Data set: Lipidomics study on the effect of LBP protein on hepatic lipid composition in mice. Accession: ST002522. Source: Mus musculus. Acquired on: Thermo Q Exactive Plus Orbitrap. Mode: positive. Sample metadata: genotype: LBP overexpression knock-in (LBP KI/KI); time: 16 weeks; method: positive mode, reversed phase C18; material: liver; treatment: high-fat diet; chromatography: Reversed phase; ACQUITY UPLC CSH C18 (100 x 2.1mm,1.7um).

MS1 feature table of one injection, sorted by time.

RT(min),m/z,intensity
12.51,201.1129,1.1e5
12.51,272.2315,1.0e5
12.51,233.2276,9.3e4
12.53,874.7892,2.1e6
12.53,902.8200,1.1e6
12.53,850.7884,8.7e5
12.53,904.8345,8.4e5
12.53,848.7737,7.9e5
12.53,872.7732,6.7e5
12.53,900.8055,4.8e5
12.53,853.8077,2.5e5
12.53,867.6123,1.8e5
12.53,761.5926,1.7e5
12.53,757.5988,1.7e5
12.53,241.1446,1.4e5
12.53,344.2441,1.2e5
12.53,255.1967,1.2e5
12.53,232.1172,1.1e5
12.53,370.2967,8.7e4
12.55,711.5182,1.4e6
12.55,621.5488,1.3e6
12.55,722.6690,4.3e5
12.55,705.5009,4.0e5
12.55,763.4809,2.4e5
12.55,779.5052,1.9e5
12.55,728.5046,1.8e5
12.57,701.4901,3.3e5
12.57,328.2586,1.1e5
12.57,294.2159,9.7e4
12.57,253.1447,8.0e4
12.60,738.6277,1.2e5
12.60,223.1341,9.3e4
12.62,699.2592,1.2e5
12.62,783.6571,1.0e5
12.64,550.6316,1.3e5
12.69,685.5215,6.1e5
12.69,746.6122,3.0e5
12.69,751.5673,3.0e5
12.69,897.7340,1.5e5
12.69,895.7188,1.0e5
12.69,905.7627,8.7e4
12.69,743.5845,8.5e4
12.71,664.5917,1.9e6
12.71,494.5323,5.7e5
12.71,774.6051,4.6e5
12.71,337.2752,2.9e5
12.71,692.6236,2.8e5
12.71,796.5858,1.7e5
12.71,581.6375,1.0e5
12.71,629.5573,9.1e4
12.73,642.5837,1.3e6
12.73,620.6013,1.0e6
12.73,602.5907,3.9e5
12.73,707.7068,1.9e5
12.73,473.3227,1.1e5
12.73,566.5524,8.7e4
12.76,782.6536,2.0e5
12.76,787.6116,9.8e4
12.78,616.5676,2.0e6
12.78,594.5855,1.6e6
12.78,576.5745,6.8e5
12.78,681.6909,2.2e5
12.78,632.5410,2.0e5
12.78,695.7067,1.5e5
12.80,463.4507,1.5e6
12.80,832.6685,6.1e5
12.80,810.6874,4.1e5
12.85,668.5994,9.2e5
12.85,646.6176,6.5e5
12.85,815.7045,3.0e5
12.85,628.6062,2.1e5
12.85,853.7315,1.1e5
12.85,688.5928,1.1e5
12.85,684.5740,9.7e4
12.87,876.8058,1.9e6
12.87,874.7907,1.1e6
12.87,904.8360,4.4e5
12.87,903.8245,4.0e5
12.87,872.7753,3.4e5
12.87,900.8053,3.2e5
12.87,849.7784,2.5e5
12.87,898.7903,2.0e5
12.87,494.5324,1.8e5
12.87,846.7589,1.3e5
12.87,604.6046,8.4e4
12.90,806.6527,2.3e6
12.90,784.6709,1.5e6
12.90,822.6283,1.2e5
12.92,642.5839,1.1e6
12.92,620.6019,7.5e5
12.92,789.6889,4.7e5
12.92,602.5909,2.7e5
12.92,757.5998,1.4e5
12.92,811.6708,1.0e5
12.94,269.2276,3.6e5
12.94,752.6443,1.2e5
12.97,669.5472,1.3e6
12.97,664.5922,9.5e5
12.97,685.5210,3.4e5
12.97,692.6235,1.2e5
12.97,827.7063,9.9e4
12.97,778.6600,8.2e4
12.99,783.6155,1.1e5
13.01,737.5739,4.6e5
13.01,732.6182,4.3e5
13.01,753.5470,1.6e5
13.04,631.5314,5.7e5
13.04,833.7153,1.7e5
13.04,695.5629,1.4e5
13.04,690.6076,9.4e4
13.04,959.6447,7.7e4
13.06,823.6715,1.2e6
13.06,626.5757,2.9e5
13.06,891.6580,2.3e5
13.06,647.5052,1.1e5
13.06,761.5727,8.3e4
13.08,745.5996,3.5e5
13.08,740.6445,2.4e5
13.08,657.5469,1.5e5
13.08,652.5912,1.1e5
13.11,859.2560,1.0e6
13.11,874.2707,1.8e5
13.11,873.2717,1.7e5
13.11,875.2701,1.6e5
13.13,766.6598,1.5e6
13.15,269.2275,3.6e5
13.15,356.9110,1.4e5
13.18,680.5867,7.5e4
13.20,771.6152,1.8e6
13.20,787.5886,5.3e5
13.20,794.6910,2.9e5
13.20,808.6830,2.4e5
13.20,807.6869,2.1e5
13.20,836.7392,1.1e5
13.20,596.6014,9.7e4
13.20,850.7493,8.7e4
13.20,593.6014,8.7e4
13.22,831.6725,1.3e5
13.22,695.5627,1.2e5
13.22,596.5468,1.2e5
13.22,493.3913,9.8e4
13.25,792.6756,4.9e5
13.25,304.8959,2.7e5
13.25,624.6327,1.6e5
13.25,688.6255,9.2e4
13.27,797.6309,6.3e5
13.27,634.6172,3.1e5
13.27,813.6046,1.7e5
13.27,820.7071,7.9e4
13.29,609.6692,1.7e6
13.29,595.6533,1.6e6
13.29,530.5299,1.1e6
13.29,566.6012,9.4e5
13.29,567.5990,6.5e5
13.29,552.5856,4.9e5
13.29,656.5995,3.9e5
13.29,546.5046,1.9e5
13.29,640.6276,1.4e5
13.29,662.6099,1.3e5
13.29,669.5468,1.2e5
13.29,664.5916,7.6e4
13.32,372.8835,1.0e5
13.36,630.5836,6.5e5
13.36,548.5431,5.2e5
13.36,608.6016,4.6e5
13.36,590.5903,2.0e5
13.36,570.5252,1.4e5
13.39,288.9233,5.5e5
13.39,440.8714,8.7e4
13.41,820.6678,3.3e5
13.43,798.6860,2.2e5
13.43,773.3597,1.7e5
13.43,553.6075,1.0e5
13.43,685.4397,9.7e4
13.43,341.2702,8.8e4
13.46,803.7047,1.1e5
13.48,656.6001,2.1e5
13.48,687.5169,1.6e5
13.48,634.6176,1.3e5
13.48,603.5366,1.1e5
13.50,749.5524,1.3e6
13.50,744.5968,9.1e5
13.50,579.5377,8.5e5
13.50,727.5703,4.3e5
13.50,772.6280,3.6e5
13.50,765.5272,2.4e5
13.50,785.6273,1.4e5
13.52,614.5756,1.4e6
13.52,635.5051,7.7e5
13.52,1217.0760,1.0e5
13.55,1242.0875,1.3e5
13.55,772.2787,1.0e5
13.55,773.2788,8.2e4
13.57,837.6864,2.4e6
13.57,687.5377,7.0e5
13.57,605.5536,4.2e5
13.57,905.6736,4.1e5
13.57,694.6386,3.2e5
13.57,713.5343,1.9e5
13.57,1268.1041,1.5e5
13.57,631.5692,1.4e5
13.57,973.6629,1.4e5
13.57,367.3223,1.4e5
13.57,935.6542,1.2e5
13.57,203.9228,1.1e5
13.57,623.5650,1.1e5
13.57,899.6568,1.0e5
13.57,895.6461,1.0e5
13.57,915.6306,8.5e4
13.57,957.6360,8.3e4
13.59,661.5207,1.3e6
13.59,339.2909,5.2e5
13.59,811.6468,2.6e5
13.59,806.6908,1.6e5
13.71,629.5560,7.4e4
13.73,697.5789,1.5e5
13.73,692.6238,9.8e4
13.75,1369.3926,2.2e5
13.78,667.6111,1.9e5
13.78,687.5378,1.0e5
13.80,630.6221,1.8e6
13.80,686.5891,5.6e5
13.80,749.7538,3.5e5
13.80,735.7379,3.0e5
13.80,672.5677,2.2e5
13.80,692.6688,1.9e5
13.80,707.6843,1.8e5
13.80,706.6862,1.8e5
13.82,799.6461,1.5e5
13.82,732.6513,7.6e4
13.85,522.5636,3.9e5
13.87,660.5731,7.1e5
13.87,709.7222,5.6e5
13.87,666.6543,3.3e5
13.87,680.6705,3.2e5
13.87,681.6694,2.7e5
13.87,712.5867,1.6e5
13.87,623.6819,1.1e5
13.89,723.7383,6.1e5
13.92,933.2751,1.8e6
13.92,949.2889,5.2e5
13.92,948.2897,4.6e5
13.92,947.2905,4.2e5
13.94,834.6837,6.8e5
13.94,812.7016,4.2e5
13.96,817.7196,1.4e5
13.99,684.6527,8.1e4
14.01,626.5945,4.1e5
14.01,656.5862,1.6e5
14.01,648.5776,1.1e5
14.06,413.2683,3.1e5
14.06,682.6024,1.9e5
14.06,687.5579,1.7e5
14.06,661.5425,1.2e5
14.06,789.6045,7.7e4
14.08,773.6304,3.3e5
14.08,829.7249,2.9e5
14.08,768.6753,2.4e5
14.08,708.6172,1.4e5
14.08,713.5729,9.7e4
14.10,524.4614,1.4e6
14.10,213.1649,3.9e5
14.10,201.1648,2.3e5
14.10,301.1419,1.8e5
14.10,794.6912,1.8e5
14.10,523.4540,1.6e5
14.10,227.1809,1.1e5
14.10,268.2203,1.0e5
14.10,563.4248,8.2e4
14.12,799.6463,2.2e5
14.12,278.8947,1.1e5
14.15,424.8988,1.3e5
14.15,362.9279,9.8e4
14.17,650.6485,2.2e5
14.17,672.6307,2.1e5
14.21,636.6329,1.6e5
14.21,961.7515,7.4e4
14.24,835.6046,1.1e6
14.24,646.6146,3.1e5
14.24,842.7070,1.9e5
14.26,817.6151,4.1e5
14.26,624.6328,3.6e5
14.26,833.5883,1.5e5
14.33,1444.4081,1.7e5
14.35,909.7203,2.2e5
14.35,904.7651,1.9e5
14.35,668.6596,1.6e5
14.35,690.6410,1.3e5
14.35,430.9160,1.0e5
14.38,216.9239,1.4e5
14.38,345.8991,9.1e4
14.40,658.6147,2.0e6
14.40,637.7006,1.7e6
14.40,636.6328,1.5e6
14.40,623.6850,1.3e6
14.40,558.5613,7.3e5
14.40,594.6331,5.6e5
14.40,618.6221,5.2e5
14.40,595.6313,3.6e5
14.40,580.6171,3.0e5
14.40,494.5320,2.5e5
14.40,737.7535,1.8e5
14.40,574.5354,1.4e5
14.40,723.7379,1.0e5
14.40,935.7364,8.0e4
14.40,930.7803,7.5e4
14.44,576.5745,1.8e5
14.47,722.6329,1.2e5
14.49,482.9564,7.8e5
14.49,964.9052,3.1e5
14.49,727.5891,1.1e5
14.51,607.5698,5.5e5
14.51,663.5365,3.9e5
14.51,670.6378,1.2e5
14.51,715.5476,1.1e5
14.54,642.6072,8.8e5
14.54,699.5942,2.5e5
14.54,694.6387,1.7e5
14.56,675.6069,3.5e5
14.56,653.6234,1.9e5
14.58,673.5783,7.5e5
14.58,668.6230,4.8e5
14.61,1007.2952,9.4e5
14.61,1022.3100,4.7e5
14.61,1021.3108,3.4e5
14.65,269.2275,3.2e5
14.68,634.6536,1.2e5
14.70,565.6063,1.6e5
14.74,608.6379,1.7e5
14.74,970.7606,9.6e4
14.74,975.7152,8.4e4
14.79,690.5855,3.2e5
14.79,943.7408,1.8e5
14.79,891.7102,1.0e5
14.81,699.5998,3.0e5
14.81,721.5818,2.8e5
14.81,695.5415,1.6e5
14.81,938.7874,1.2e5
14.81,711.5155,9.7e4
14.81,718.6196,8.7e4
14.84,632.6380,1.1e6
14.84,688.6042,2.2e5
14.84,710.6336,1.3e5
14.84,915.7100,1.2e5
14.84,800.7212,1.0e5
14.84,786.7057,8.9e4
14.84,910.7576,8.3e4
14.86,736.6489,2.1e5
14.86,737.7539,1.9e5
14.86,741.6038,1.8e5
14.86,715.5893,8.2e4
14.86,877.7318,8.0e4
14.93,226.9527,5.0e5
14.93,906.7806,3.8e5
14.93,911.7352,2.7e5
14.93,806.6914,8.8e4
14.95,833.5883,1.8e6
14.95,839.6699,1.1e6
14.95,854.6839,1.0e6
14.95,853.6862,7.1e5
14.95,882.7336,5.2e5
14.95,941.7258,3.1e5
14.95,936.7701,3.1e5
14.95,868.7203,2.1e5
14.95,684.6173,1.7e5
14.95,689.5725,1.1e5
14.95,933.7979,9.1e4
14.98,441.2999,1.4e5
15.00,584.4764,8.5e4
15.00,252.2051,7.5e4
15.02,937.7525,8.0e4
15.05,917.7254,1.7e5
15.05,912.7718,9.1e4
15.12,552.4920,3.4e5
15.12,873.7351,8.5e4
15.14,867.7090,2.8e5
15.14,652.6642,1.8e5
15.14,766.5844,7.6e4
15.16,862.7534,1.8e5
15.16,1515.0137,1.3e5
15.18,1081.3141,1.2e6
15.18,1096.3295,6.0e5
15.18,870.7344,5.8e5
15.18,1095.3301,4.3e5
15.18,724.6491,1.9e5
15.18,762.6644,1.2e5
15.18,767.6204,9.4e4
15.21,972.7756,4.3e5
15.21,977.7319,2.6e5
15.21,750.6647,1.4e5
15.21,614.4876,1.0e5
15.21,755.6203,1.0e5
15.21,888.7131,1.0e5
15.21,261.1323,9.0e4
15.21,239.2261,7.7e4
15.21,658.5148,7.3e4
15.23,893.7249,7.0e5
15.23,888.7691,4.8e5
15.23,945.7550,1.3e5
15.23,869.7206,1.1e5
